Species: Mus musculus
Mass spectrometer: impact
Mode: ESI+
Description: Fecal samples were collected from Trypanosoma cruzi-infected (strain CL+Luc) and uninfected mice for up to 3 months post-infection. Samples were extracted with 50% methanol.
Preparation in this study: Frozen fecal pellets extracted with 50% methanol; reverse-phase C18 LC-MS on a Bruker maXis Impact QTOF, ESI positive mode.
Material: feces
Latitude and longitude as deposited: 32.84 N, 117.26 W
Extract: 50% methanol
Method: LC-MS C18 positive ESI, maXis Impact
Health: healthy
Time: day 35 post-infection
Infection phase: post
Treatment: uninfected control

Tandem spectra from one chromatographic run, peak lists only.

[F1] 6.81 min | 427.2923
      m/e   rel_int
  85.0336      10.1
 109.1040       5.3
 119.0902       4.6
 133.1041       4.3
 135.1200       4.7
 147.1228       6.6
 149.1004     100.0
 149.1364       4.4
 150.1027      10.5
 151.0779       4.3
 159.1217       4.4
 175.1143      12.7
 189.1309      40.8
 190.1339       4.7
 203.1451      13.0
 337.2061       7.8
 424.3441      11.9
 425.3415       8.6

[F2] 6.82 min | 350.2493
      m/e   rel_int
  95.0891      22.8
 107.0891      23.5
 109.1065      20.5
 123.0487      42.3
 168.1010      20.5
 177.1067      35.0
 184.1129      37.9
 186.1136      20.7
 193.1224      38.1
 202.1258      25.0
 231.0928      34.0
 302.7235      21.2
 311.2204      25.8
 316.2208      21.4
 325.2216      51.9
 325.7244      24.8
 332.2287      66.6
 335.1931     100.0

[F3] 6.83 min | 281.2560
      m/e   rel_int
  67.0598      20.5
  69.0767      20.4
  81.0746      41.9
  83.0908      41.0
  91.0588      22.6
  93.0743      51.7
  95.0902     100.0
  97.1055      24.2
 105.0744      28.8
 107.0904      33.3
 109.1056      60.4
 119.0901      28.5
 121.1055      38.8
 123.1214      24.1
 133.1053      35.4
 135.1210      34.4
 147.1222      26.8
 149.1360      21.8

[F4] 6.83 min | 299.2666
      m/e   rel_int
  69.0761      25.9
  79.0597      27.9
  81.0752      62.3
  83.0912      47.0
  93.0753      44.2
  95.0904     100.0
  97.1064      37.8
 105.0746      23.1
 107.0900      50.7
 109.1056      61.8
 119.0900      35.9
 121.1055      48.5
 123.1215      20.2
 133.1053      52.1
 135.1210      53.6
 147.1213      40.4
 149.1364      42.4
 161.1364      24.8

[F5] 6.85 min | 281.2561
      m/e   rel_int
  69.0759      21.4
  79.0601      22.5
  81.0752      77.1
  83.0914      48.7
  91.0600      30.8
  93.0750      37.3
  95.0907     100.0
  97.1051      40.3
 104.1114      29.7
 105.0744      36.1
 107.0898      37.1
 109.1058      61.2
 119.0898      37.5
 121.1049      40.6
 133.1051      40.0
 135.1216      33.7
 147.1209      40.7
 184.0772      55.5

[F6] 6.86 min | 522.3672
      m/e   rel_int
 104.1118      22.7
 125.0042       5.5
 184.0771     100.0
 185.0805       6.3
 504.3466       4.2

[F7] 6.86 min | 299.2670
      m/e   rel_int
  69.0763      24.8
  79.0609      19.8
  81.0754      58.6
  83.0911      43.2
  91.0592      17.7
  93.0754      47.9
  95.0907     100.0
  97.1055      34.7
 105.0745      22.9
 107.0898      39.7
 109.1059      55.9
 119.0895      31.1
 121.1055      43.5
 123.1212      23.1
 133.1056      44.9
 135.1223      29.7
 147.1208      40.4
 161.1367      22.0

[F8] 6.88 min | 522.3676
      m/e   rel_int
  86.1016       5.1
 104.1116      23.4
 125.0038       6.2
 184.0770     100.0
 185.0805       6.3

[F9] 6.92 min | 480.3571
      m/e   rel_int
  86.1006      11.1
  95.0895       7.0
 104.1114      48.8
 107.0909       5.1
 125.0042      31.2
 149.1004      11.6
 165.0945      34.7
 181.0299      26.3
 184.0768     100.0
 185.0810       5.4
 191.1093       5.2
 231.1447       5.6
 240.1025      19.0
 313.2743       9.5
 337.2070      24.2
 338.2135       5.0
 355.2182      25.9
 356.1502       6.8

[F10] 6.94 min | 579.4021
      m/e   rel_int
 135.1209      12.6
 141.0225      50.9
 147.1210      10.2
 159.0323      10.3
 161.1362       9.7
 179.1836       8.9
 187.1518      13.9
 201.1662       9.2
 215.1833       8.5
 241.1981      24.9
 255.2142      19.3
 259.2088      15.9
 283.2445       8.2
 367.3382     100.0
 368.3416      32.0
 385.3488      60.9
 386.3520      18.4
 577.3606       7.9

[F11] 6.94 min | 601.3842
      m/e   rel_int
 163.0042       8.5
 181.0144       7.1
 199.0249      79.7
 200.0288       4.6
 217.0352      49.6
 369.3500       4.2
 425.3409     100.0
 426.3439      30.5
 467.3517       6.7
 599.3741       4.5

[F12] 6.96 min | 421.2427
      m/e   rel_int
 107.0898       6.1
 121.1063       4.5
 133.1051       5.3
 141.0938       9.9
 146.9859      79.2
 149.1000       5.2
 149.1369       5.0
 151.0788       7.5
 203.0472      15.2
 213.1674       4.5
 221.0587      46.5
 321.1463     100.0
 322.1486      13.1
 337.2047       7.9
 351.1924       5.8
 355.2131       6.5
 365.3294       4.6
 419.1866      10.6
